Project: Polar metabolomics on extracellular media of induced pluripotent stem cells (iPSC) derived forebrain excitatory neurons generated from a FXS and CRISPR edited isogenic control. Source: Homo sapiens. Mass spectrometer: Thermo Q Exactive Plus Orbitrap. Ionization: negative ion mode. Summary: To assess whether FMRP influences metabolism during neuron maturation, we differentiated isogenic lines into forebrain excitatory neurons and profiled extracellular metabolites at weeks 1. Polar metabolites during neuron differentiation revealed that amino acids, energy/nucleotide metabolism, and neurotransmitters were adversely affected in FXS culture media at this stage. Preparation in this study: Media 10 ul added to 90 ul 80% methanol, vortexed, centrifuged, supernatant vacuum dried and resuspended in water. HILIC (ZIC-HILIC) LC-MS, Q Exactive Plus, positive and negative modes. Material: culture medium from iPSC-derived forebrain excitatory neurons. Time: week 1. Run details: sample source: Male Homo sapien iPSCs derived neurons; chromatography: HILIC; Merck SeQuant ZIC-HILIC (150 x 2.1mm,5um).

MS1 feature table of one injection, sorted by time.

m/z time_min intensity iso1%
187.073 11.78 4.1e4 -
115.029 11.78 4.1e4 -
95.060 11.78 4.0e4 -
158.054 11.78 4.0e4 -
259.095 11.78 3.8e4 -
141.066 11.78 3.8e4 -
170.072 11.78 3.7e4 -
189.041 11.78 3.7e4 -
234.099 11.78 3.6e4 -
218.104 11.78 3.5e4 -
174.041 11.78 3.5e4 -
188.082 11.78 3.5e4 -
227.068 11.78 3.5e4 -
153.066 11.78 3.4e4 -
258.100 11.78 3.3e4 -
268.095 11.78 3.3e4 -
155.045 11.78 3.3e4 -
266.116 11.78 3.3e4 -
126.019 11.78 3.3e4 -
226.109 11.78 3.3e4 -
78.958 11.88 2.6e5 -
176.045 11.88 4.3e4 -
220.101 11.90 3.8e4 -
136.949 11.93 6.2e4 -
258.892 11.93 3.5e4 -
90.008 11.97 2.3e5 -
121.028 11.97 1.9e5 -
188.954 11.97 4.8e4 -
117.019 12.00 8.4e4 -
156.894 12.00 4.6e4 -
141.066 12.00 3.5e4 -
238.870 12.05 2.5e5 -
160.892 12.05 4.0e4 -
118.950 12.05 3.4e4 -
237.871 12.05 2.2e5 -
242.873 12.05 1.4e5 -
234.872 12.09 2.1e5 -
236.870 12.09 1.4e5 -
90.026 12.09 3.7e4 -
219.175 12.09 3.3e4 -
